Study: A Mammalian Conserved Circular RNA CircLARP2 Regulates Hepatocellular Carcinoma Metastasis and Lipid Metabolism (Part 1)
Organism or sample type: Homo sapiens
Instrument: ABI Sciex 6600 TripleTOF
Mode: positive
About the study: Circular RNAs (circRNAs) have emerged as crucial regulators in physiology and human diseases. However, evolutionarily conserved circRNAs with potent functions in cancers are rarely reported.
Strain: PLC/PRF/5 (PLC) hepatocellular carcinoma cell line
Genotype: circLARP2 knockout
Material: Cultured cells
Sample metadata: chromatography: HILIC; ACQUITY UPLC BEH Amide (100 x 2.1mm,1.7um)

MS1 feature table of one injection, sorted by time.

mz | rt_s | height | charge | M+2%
631.561 | 199 | 1.1e4 | 1 | 8
153.040 | 199 | 6.1e3 | - | -
885.538 | 199 | 3.5e3 | 1 | -
313.270 | 199 | 2.8e3 | 1 | -
597.482 | 199 | 5.0e3 | - | -
617.545 | 199 | 4.7e3 | 1 | 13
679.505 | 200 | 6.4e3 | 1 | 13
340.257 | 200 | 2.9e3 | 2 | -
587.497 | 200 | 2.7e3 | 1 | -
174.076 | 201 | 9.8e3 | - | -
107.048 | 201 | 6.0e3 | - | -
296.132 | 201 | 4.5e3 | - | -
573.482 | 201 | 3.1e3 | 1 | -
509.364 | 201 | 2.9e3 | - | -
388.225 | 202 | 1.6e4 | - | -
589.514 | 202 | 8.9e3 | 1 | 29
509.369 | 202 | 3.1e3 | 1 | -
189.085 | 202 | 9.2e3 | 1 | -
400.277 | 202 | 8.1e3 | - | -
307.109 | 202 | 4.1e3 | - | -
762.519 | 202 | 2.8e3 | 1 | 18
512.331 | 203 | 5.6e3 | 1 | -
231.043 | 204 | 1.1e4 | 1 | -
549.484 | 204 | 1.1e4 | 1 | 7
120.079 | 204 | 9.8e3 | 1 | -
166.085 | 204 | 4.4e3 | - | -
186.111 | 204 | 3.5e3 | - | -
208.094 | 204 | 3.4e3 | - | -
264.106 | 204 | 3.2e3 | - | -
547.468 | 204 | 2.7e3 | 1 | -
162.090 | 204 | 2.7e3 | - | -
158.117 | 205 | 1.8e4 | 1 | -
204.122 | 205 | 1.2e4 | 1 | -
170.116 | 205 | 1.1e4 | - | -
265.103 | 205 | 6.2e3 | - | -
142.122 | 205 | 3.1e3 | - | -
259.108 | 205 | 6.7e3 | 1 | -
231.111 | 205 | 5.6e3 | 1 | -
86.095 | 205 | 3.0e3 | - | -
146.059 | 205 | 3.0e3 | - | -
762.525 | 205 | 2.5e3 | - | -
183.021 | 206 | 1.1e4 | 1 | 5
211.015 | 206 | 5.1e3 | - | -
153.995 | 206 | 5.0e3 | - | -
175.117 | 206 | 2.5e3 | - | -
274.200 | 206 | 2.5e3 | 1 | -
352.131 | 207 | 1.0e4 | - | -
160.041 | 208 | 2.7e3 | - | -
281.094 | 208 | 4.1e3 | 1 | -
307.043 | 208 | 3.6e3 | - | -
188.070 | 209 | 2.0e4 | - | -
159.091 | 209 | 1.0e4 | 1 | -
130.065 | 209 | 8.3e3 | 1 | -
194.080 | 209 | 2.7e3 | - | -
229.095 | 210 | 2.0e4 | 1 | -
377.145 | 210 | 2.0e4 | - | -
205.097 | 210 | 1.7e4 | 1 | -
187.086 | 210 | 2.4e3 | - | -
190.124 | 211 | 3.4e3 | - | -
243.181 | 211 | 2.2e4 | - | -
148.113 | 211 | 1.8e4 | - | -
103.790 | 211 | 1.7e4 | - | -
245.183 | 211 | 7.6e3 | - | -
60.081 | 212 | 1.2e4 | - | -
147.115 | 212 | 4.9e3 | - | -
378.142 | 212 | 4.8e3 | - | -
263.069 | 212 | 1.2e4 | 1 | -
327.139 | 212 | 6.1e3 | - | -
147.117 | 212 | 5.0e3 | - | -
788.540 | 212 | 2.4e3 | 1 | -
448.049 | 213 | 3.4e3 | - | -
153.039 | 214 | 4.5e3 | - | -
285.081 | 214 | 3.0e3 | - | -
491.249 | 214 | 2.8e3 | - | -
229.062 | 214 | 2.4e3 | - | -
189.085 | 214 | 9.7e3 | - | -
268.102 | 214 | 7.6e3 | - | -
264.108 | 214 | 4.7e3 | - | -
229.065 | 214 | 2.9e3 | - | -
291.070 | 215 | 2.9e3 | - | -
202.051 | 216 | 3.7e3 | - | -
110.033 | 216 | 3.2e3 | - | -
338.115 | 216 | 3.0e3 | 1 | -
260.183 | 216 | 1.8e4 | 1 | -
269.087 | 216 | 1.6e4 | 1 | 3
174.076 | 216 | 9.0e3 | - | -
222.078 | 216 | 8.4e3 | - | -
307.043 | 216 | 7.3e3 | 1 | 9
176.073 | 216 | 6.6e3 | 1 | 8
119.034 | 216 | 5.4e3 | 1 | -
204.067 | 216 | 2.5e3 | - | -
260.186 | 217 | 1.5e4 | 1 | -
414.298 | 217 | 1.1e4 | 1 | -
352.129 | 217 | 5.7e3 | - | -
263.104 | 218 | 1.1e4 | - | -
328.134 | 218 | 1.0e4 | - | -
201.159 | 218 | 4.3e3 | - | -
346.126 | 218 | 2.6e3 | - | -
231.078 | 218 | 2.3e3 | - | -
715.060 | 220 | 1.1e4 | 1 | -
603.063 | 220 | 9.0e3 | - | -
658.062 | 220 | 8.9e3 | 1 | 101
662.057 | 220 | 6.4e3 | - | -
709.069 | 220 | 5.8e3 | - | -
664.054 | 220 | 3.6e3 | - | -
719.053 | 220 | 2.6e3 | - | -
1194.085 | 220 | 2.4e3 | - | -
120.101 | 221 | 1.1e4 | - | -
247.074 | 221 | 6.1e3 | 1 | -
102.090 | 221 | 3.8e3 | - | -
229.064 | 221 | 2.3e3 | - | -
605.060 | 223 | 1.7e4 | 1 | 86
713.063 | 223 | 1.5e4 | 1 | -
94.065 | 223 | 1.3e4 | - | -
711.066 | 223 | 1.3e4 | 1 | -
609.054 | 223 | 9.2e3 | - | -
499.054 | 223 | 8.9e3 | - | -
501.051 | 223 | 7.3e3 | 1 | 52
497.057 | 223 | 7.1e3 | - | -
552.058 | 223 | 7.1e3 | 1 | 94
717.057 | 223 | 6.4e3 | 1 | -
656.066 | 223 | 5.0e3 | - | -
446.051 | 223 | 5.0e3 | - | -
550.058 | 223 | 4.9e3 | 1 | -
608.056 | 223 | 4.9e3 | - | -
444.055 | 223 | 4.2e3 | - | -
611.051 | 223 | 3.8e3 | - | -
419.551 | 223 | 3.5e3 | - | -
556.050 | 223 | 3.2e3 | - | -
579.558 | 223 | 3.0e3 | - | -
601.064 | 223 | 2.6e3 | - | -
739.563 | 223 | 2.6e3 | - | -
93.057 | 223 | 2.4e3 | - | -
495.059 | 223 | 2.4e3 | - | -
418.552 | 223 | 3.5e3 | - | -
447.051 | 223 | 3.1e3 | - | -
233.092 | 223 | 2.6e3 | - | -
390.134 | 223 | 2.4e3 | - | -
177.043 | 224 | 5.0e3 | - | -
144.102 | 224 | 4.4e3 | - | -
220.081 | 224 | 2.6e3 | - | -
578.560 | 224 | 2.4e3 | - | -
251.102 | 225 | 8.0e3 | - | -
166.072 | 225 | 3.0e3 | - | -
692.443 | 225 | 2.4e3 | 1 | -
566.259 | 225 | 1.0e4 | 1 | -
129.101 | 225 | 2.7e3 | - | -
604.062 | 226 | 3.3e3 | - | -
666.431 | 227 | 1.3e4 | 1 | 9
94.064 | 227 | 1.3e4 | - | -
144.065 | 227 | 1.0e4 | - | -
152.056 | 227 | 5.3e3 | - | -
192.067 | 227 | 5.2e3 | - | -
146.061 | 227 | 3.7e3 | - | -
295.162 | 227 | 3.6e3 | - | -
133.030 | 227 | 2.8e3 | - | -
316.117 | 227 | 2.8e3 | - | -
174.057 | 227 | 2.6e3 | - | -
144.063 | 227 | 1.1e4 | - | -
179.040 | 227 | 6.3e3 | - | -
150.056 | 227 | 4.1e3 | - | -
340.046 | 227 | 3.8e3 | - | -
338.049 | 227 | 3.8e3 | - | -
445.053 | 227 | 3.7e3 | - | -
421.242 | 227 | 2.7e3 | - | -
580.557 | 227 | 2.7e3 | - | -
231.171 | 228 | 5.3e3 | - | -
277.118 | 229 | 6.0e3 | - | -
249.089 | 229 | 5.4e3 | - | -
237.092 | 229 | 2.7e3 | - | -
236.092 | 229 | 2.2e4 | - | -
119.049 | 229 | 2.0e4 | 1 | -
243.134 | 229 | 1.9e4 | 1 | -
123.043 | 229 | 1.2e4 | 1 | -
272.068 | 229 | 1.1e4 | 1 | -
147.043 | 229 | 8.1e3 | - | -
196.064 | 229 | 5.3e3 | - | -
126.021 | 229 | 4.3e3 | - | -
118.064 | 229 | 3.6e3 | - | -
188.037 | 229 | 3.5e3 | - | -
247.074 | 229 | 3.4e3 | - | -
316.095 | 229 | 3.3e3 | - | -
280.098 | 229 | 3.2e3 | 1 | -
248.034 | 229 | 2.9e3 | - | -
207.060 | 229 | 2.8e3 | - | -
292.057 | 229 | 2.5e3 | - | -
445.157 | 229 | 2.4e3 | - | -
95.049 | 229 | 2.4e3 | - | -
166.085 | 229 | 2.4e3 | - | -
249.126 | 229 | 2.3e3 | - | -
91.054 | 230 | 1.6e4 | - | -
267.133 | 230 | 6.7e3 | - | -
197.127 | 230 | 4.6e3 | - | -
235.019 | 230 | 2.9e3 | - | -
175.070 | 230 | 2.7e3 | - | -
107.049 | 230 | 2.7e3 | - | -
345.142 | 230 | 2.6e3 | - | -
203.047 | 231 | 1.2e4 | 1 | -
125.070 | 231 | 6.3e3 | - | -
281.147 | 231 | 5.8e3 | - | -
753.444 | 231 | 5.4e3 | 1 | 15
132.102 | 231 | 5.1e3 | - | -
339.287 | 231 | 3.1e3 | - | -
229.066 | 231 | 2.6e3 | - | -
432.761 | 231 | 2.4e3 | - | -
231.081 | 231 | 2.4e3 | - | -
245.056 | 231 | 2.3e3 | - | -
137.046 | 232 | 2.1e4 | - | -
302.196 | 232 | 1.2e4 | 1 | -
158.117 | 232 | 9.4e3 | 1 | -
338.340 | 232 | 9.1e3 | 1 | -
275.160 | 232 | 7.7e3 | 1 | -
184.072 | 232 | 7.5e3 | - | -
156.076 | 232 | 6.2e3 | - | -
318.148 | 232 | 5.6e3 | - | -
419.753 | 232 | 4.2e3 | 2 | -
110.071 | 232 | 4.1e3 | - | -
221.091 | 232 | 3.9e3 | - | -
414.330 | 232 | 3.5e3 | - | -
231.077 | 232 | 2.7e3 | - | -
266.103 | 232 | 2.6e3 | - | -
245.060 | 232 | 2.4e3 | - | -
320.131 | 232 | 2.4e3 | - | -
150.058 | 232 | 2.4e3 | - | -
238.107 | 232 | 1.6e4 | 1 | -
111.054 | 232 | 1.2e4 | - | -
268.103 | 232 | 9.1e3 | - | -
220.108 | 232 | 7.1e3 | - | -
418.746 | 232 | 5.6e3 | 2 | -
412.207 | 232 | 5.4e3 | - | -
146.026 | 232 | 4.7e3 | - | -
320.072 | 232 | 4.3e3 | 1 | -
160.041 | 232 | 4.0e3 | - | -
162.021 | 232 | 3.9e3 | - | -
299.095 | 232 | 3.6e3 | - | -
100.050 | 232 | 2.6e3 | - | -
190.461 | 232 | 2.3e3 | - | -
342.236 | 232 | 2.3e3 | - | -
134.026 | 233 | 9.5e3 | - | -
76.039 | 233 | 7.9e3 | - | -
301.151 | 233 | 6.2e3 | - | -
192.100 | 233 | 4.6e3 | - | -
298.093 | 233 | 4.3e3 | - | -
836.481 | 233 | 3.8e3 | 1 | -
163.052 | 233 | 3.1e3 | - | -
149.023 | 233 | 2.9e3 | - | -
124.086 | 233 | 2.8e3 | - | -
271.073 | 234 | 1.3e4 | - | -
494.953 | 234 | 8.0e3 | - | -
859.428 | 234 | 3.7e3 | 1 | -
570.278 | 234 | 3.4e3 | - | -
162.075 | 234 | 3.1e3 | - | -
243.080 | 234 | 3.0e3 | - | -
170.092 | 234 | 2.7e3 | - | -
229.095 | 234 | 2.4e3 | - | -
496.952 | 234 | 2.3e3 | - | -
229.003 | 234 | 1.4e4 | 1 | -
266.959 | 234 | 1.2e4 | 1 | -
307.042 | 234 | 8.4e3 | 1 | -
112.051 | 234 | 3.9e3 | - | -
405.736 | 234 | 3.2e3 | 2 | -
116.069 | 234 | 2.7e3 | - | -
84.080 | 234 | 2.5e3 | - | -
266.138 | 235 | 2.1e4 | 1 | -
175.118 | 235 | 8.2e3 | - | -
187.095 | 235 | 6.4e3 | 1 | -
810.466 | 235 | 5.8e3 | 1 | 16
405.739 | 235 | 3.2e3 | 2 | -
257.073 | 235 | 2.9e3 | - | -
526.308 | 236 | 4.2e3 | 1 | -
282.046 | 236 | 8.2e3 | - | -
524.296 | 236 | 5.8e3 | 1 | -
848.424 | 236 | 3.3e3 | - | -
341.302 | 236 | 2.9e3 | - | -
225.054 | 236 | 2.5e3 | - | -
562.251 | 236 | 2.3e3 | 1 | -
237.987 | 236 | 2.3e3 | - | -
284.123 | 237 | 5.5e3 | 1 | -
440.141 | 237 | 4.3e3 | - | -
339.105 | 237 | 3.0e3 | - | -
84.910 | 237 | 2.9e3 | - | -
886.379 | 238 | 8.6e3 | 1 | 28
104.106 | 238 | 5.4e3 | - | -
912.395 | 238 | 2.5e3 | 1 | -
368.870 | 239 | 8.9e3 | 1 | 56
550.909 | 239 | 3.4e3 | - | -
1062.628 | 239 | 3.3e3 | 1 | -
256.103 | 239 | 1.3e4 | - | -
294.059 | 239 | 6.3e3 | - | -
332.014 | 239 | 3.5e3 | - | -
240.883 | 239 | 3.2e3 | - | -
250.909 | 239 | 3.0e3 | - | -
378.897 | 239 | 3.0e3 | - | -
220.901 | 240 | 7.4e3 | - | -
204.905 | 240 | 5.4e3 | - | -
348.886 | 240 | 3.9e3 | - | -
618.874 | 240 | 3.1e3 | - | -
302.883 | 240 | 2.6e3 | - | -
112.895 | 241 | 1.6e4 | - | -
338.858 | 241 | 8.1e3 | - | -
318.878 | 241 | 5.4e3 | - | -
340.856 | 241 | 5.2e3 | - | -
662.798 | 241 | 4.9e3 | 1 | 78
716.854 | 241 | 4.4e3 | - | -
490.889 | 241 | 4.4e3 | 1 | 47
610.745 | 241 | 2.6e3 | - | -
642.817 | 241 | 2.4e3 | - | -
718.848 | 241 | 2.3e3 | - | -
686.844 | 242 | 1.4e4 | 1 | 58
588.865 | 242 | 1.1e4 | 1 | 49
636.785 | 242 | 3.7e3 | - | -
180.965 | 242 | 3.3e3 | - | -
436.836 | 242 | 2.6e3 | - | -
697.210 | 242 | 2.4e3 | - | -
690.843 | 242 | 2.3e3 | - | -
632.790 | 242 | 1.0e4 | 1 | 98
316.919 | 242 | 9.3e3 | - | -
218.942 | 242 | 8.4e3 | - | -
114.892 | 242 | 7.9e3 | - | -
639.287 | 242 | 7.0e3 | 1 | 18
677.239 | 242 | 6.4e3 | - | -
534.810 | 242 | 6.4e3 | 1 | 70
580.732 | 242 | 4.8e3 | - | -
346.927 | 242 | 4.5e3 | - | -
341.305 | 242 | 4.4e3 | - | -
312.843 | 242 | 4.3e3 | - | -
583.320 | 242 | 4.0e3 | 1 | -
366.902 | 242 | 3.2e3 | - | -
578.731 | 242 | 3.2e3 | - | -
238.092 | 242 | 2.9e3 | - | -
395.965 | 242 | 2.8e3 | - | -
480.758 | 242 | 2.6e3 | - | -
601.329 | 242 | 2.4e3 | - | -
732.760 | 242 | 2.4e3 | - | -
730.763 | 242 | 2.3e3 | - | -
310.846 | 243 | 1.7e4 | - | -
460.879 | 243 | 1.6e4 | 1 | 39
210.873 | 243 | 1.1e4 | - | -
660.826 | 243 | 6.9e3 | - | -
212.869 | 243 | 5.9e3 | - | -
562.853 | 243 | 4.6e3 | - | -
278.945 | 243 | 3.7e3 | - | -
542.877 | 243 | 3.1e3 | - | -
506.798 | 244 | 1.4e4 | - | -
406.945 | 244 | 1.2e4 | 1 | 31
508.796 | 244 | 4.7e3 | - | -
215.048 | 244 | 4.6e3 | - | -
637.269 | 244 | 4.3e3 | 1 | -
675.229 | 244 | 4.3e3 | 1 | -
310.966 | 244 | 4.0e3 | - | -
276.048 | 244 | 3.8e3 | - | -
444.903 | 244 | 3.5e3 | - | -
314.003 | 244 | 3.5e3 | - | -
308.969 | 244 | 1.6e4 | - | -
754.809 | 244 | 7.6e3 | 1 | 84
408.821 | 244 | 5.5e3 | - | -
852.783 | 244 | 5.3e3 | 1 | 66
640.854 | 244 | 3.5e3 | - | -
798.856 | 244 | 3.4e3 | - | -
700.872 | 244 | 3.0e3 | - | -
994.691 | 244 | 3.0e3 | - | -
504.920 | 244 | 2.8e3 | - | -
800.850 | 244 | 2.3e3 | - | -
610.850 | 245 | 7.6e3 | - | -
950.759 | 245 | 4.0e3 | 1 | 55
612.842 | 245 | 3.5e3 | - | -
514.872 | 245 | 2.5e3 | - | -
606.772 | 246 | 8.4e3 | 1 | -
764.734 | 246 | 7.7e3 | 1 | 82
700.751 | 246 | 7.4e3 | 1 | 70
178.872 | 246 | 7.2e3 | - | -
852.788 | 246 | 6.5e3 | 1 | 54
512.871 | 246 | 6.2e3 | - | -
414.894 | 246 | 5.7e3 | - | -
960.687 | 246 | 5.3e3 | 1 | -
898.703 | 246 | 5.1e3 | - | -
612.805 | 246 | 4.7e3 | 1 | 55
798.729 | 246 | 4.5e3 | 1 | 104
570.780 | 246 | 4.1e3 | - | -
514.827 | 246 | 4.0e3 | - | -
1094.656 | 246 | 2.8e3 | 1 | 71
802.728 | 246 | 2.7e3 | - | -
488.830 | 246 | 2.6e3 | - | -
670.756 | 246 | 2.6e3 | - | -
1048.736 | 246 | 2.5e3 | - | -
998.686 | 246 | 2.4e3 | - | -
1050.734 | 246 | 2.3e3 | - | -
504.801 | 246 | 1.8e4 | 1 | -
372.825 | 246 | 9.7e3 | - | -
568.780 | 246 | 8.0e3 | - | -
668.759 | 246 | 5.7e3 | - | -
406.824 | 246 | 5.4e3 | - | -
584.811 | 246 | 3.6e3 | - | -
649.213 | 246 | 2.4e3 | - | -
666.756 | 247 | 1.1e4 | - | -
192.907 | 247 | 8.3e3 | - | -
470.802 | 247 | 6.9e3 | - | -
864.706 | 247 | 5.9e3 | 1 | -
862.704 | 247 | 5.4e3 | - | -
896.707 | 247 | 4.9e3 | - | -
